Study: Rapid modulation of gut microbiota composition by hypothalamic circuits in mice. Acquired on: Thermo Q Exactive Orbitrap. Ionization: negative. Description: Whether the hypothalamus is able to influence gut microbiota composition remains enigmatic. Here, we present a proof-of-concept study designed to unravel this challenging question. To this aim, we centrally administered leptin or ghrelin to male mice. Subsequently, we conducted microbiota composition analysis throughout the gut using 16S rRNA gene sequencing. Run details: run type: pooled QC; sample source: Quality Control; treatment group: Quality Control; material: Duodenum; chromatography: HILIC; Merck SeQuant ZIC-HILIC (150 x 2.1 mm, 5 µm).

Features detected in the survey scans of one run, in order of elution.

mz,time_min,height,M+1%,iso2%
114.9911,14.09,4.8e4,-,-
389.2229,14.09,4.8e4,-,-
255.0292,14.09,3.9e4,-,-
264.9341,14.09,3.4e4,-,-
146.0834,14.09,3.2e4,-,-
90.9816,14.14,3.6e5,-,-
134.8662,14.14,1.8e5,-,-
119.9482,14.14,1.0e5,-,-
61.9865,14.14,4.9e4,-,-
63.9925,14.14,4.7e4,-,-
62.9853,14.14,3.5e4,-,-
164.0292,14.14,3.4e4,-,-
355.1107,14.14,2.8e4,-,-
218.0787,14.20,6.2e5,-,-
377.1315,14.20,2.4e5,-,-
146.0293,14.20,9.6e4,-,-
458.2984,14.20,9.5e4,-,-
157.9773,14.20,8.6e4,-,-
439.2309,14.20,7.1e4,-,-
135.9721,14.20,6.6e4,-,-
121.9453,14.20,4.1e4,-,-
69.0094,14.20,3.9e4,-,-
227.0777,14.20,3.0e4,-,-
68.9958,14.25,4.3e5,-,-
160.8430,14.25,1.9e5,-,-
254.0154,14.25,9.5e4,-,-
203.9372,14.25,8.5e4,-,-
565.0484,14.25,7.8e4,-,-
236.0052,14.25,5.3e4,-,-
164.8371,14.25,4.0e4,-,-
214.8805,14.25,3.1e4,-,-
112.9386,14.30,3.7e5,-,-
90.9805,14.30,3.6e5,-,-
86.0000,14.30,3.1e5,-,-
235.9538,14.30,2.2e5,-,-
248.9219,14.30,1.9e5,-,-
187.8617,14.30,1.2e5,-,-
368.1943,14.30,1.0e5,-,-
130.9585,14.30,8.9e4,-,-
142.9829,14.30,8.4e4,-,-
181.9482,14.30,4.1e4,-,-
115.0161,14.30,3.8e4,-,-
194.9249,14.30,3.6e4,-,-
129.9770,14.36,3.0e5,-,-
175.0257,14.36,2.3e5,-,-
162.8402,14.36,1.9e5,-,-
189.8589,14.36,1.1e5,-,-
172.9588,14.36,9.8e4,-,-
208.9351,14.36,8.2e4,-,-
159.9730,14.36,6.7e4,-,-
711.2227,14.36,6.0e4,-,-
248.0777,14.36,5.7e4,-,-
258.9155,14.36,5.4e4,-,-
145.9428,14.36,3.8e4,-,-
158.9796,14.36,3.7e4,-,-
267.1460,14.41,4.3e5,-,-
91.0272,14.41,3.7e5,-,-
338.1834,14.41,1.7e5,-,-
189.9324,14.41,8.9e4,-,-
229.0059,14.41,7.9e4,-,-
233.9306,14.41,7.0e4,-,-
164.9485,14.41,6.4e4,-,-
340.1421,14.41,6.0e4,-,-
116.9299,14.41,4.8e4,-,-
73.9706,14.41,2.7e4,-,-
285.1024,14.46,2.1e5,-,-
155.0474,14.46,1.8e5,-,-
90.9855,14.46,6.9e4,-,-
182.9229,14.46,3.2e4,-,-
90.9810,14.52,3.4e5,-,-
214.0490,14.52,5.7e4,-,-
220.9624,14.52,3.3e4,-,-
594.1958,14.57,2.8e5,-,-
479.1174,14.57,9.7e4,-,-
280.0355,14.57,9.5e4,-,-
78.9593,14.57,5.7e4,-,-
84.0097,14.57,4.7e4,-,-
401.1019,14.57,4.7e4,-,-
223.0463,14.57,4.1e4,-,-
227.0777,14.57,3.8e4,-,-
218.0359,14.62,2.3e5,-,-
274.0694,14.62,2.2e5,-,-
122.9865,14.62,2.1e5,-,-
228.0766,14.62,2.1e5,-,-
229.0616,14.62,1.1e5,-,-
78.9584,14.62,9.7e4,-,-
133.0203,14.62,9.1e4,-,-
777.2655,14.62,6.0e4,-,-
670.8155,14.62,5.8e4,-,-
259.0044,14.62,3.5e4,-,-
205.0359,14.62,3.2e4,-,-
220.0328,14.68,8.6e4,-,-
428.1206,14.68,6.7e4,-,-
306.0415,14.68,4.0e4,-,-
662.1837,14.68,3.9e4,-,-
73.0296,14.68,3.8e4,-,-
157.0516,14.68,3.3e4,-,-
245.0543,14.73,2.9e5,-,-
91.0286,14.73,2.7e5,-,-
296.0515,14.73,2.3e5,-,-
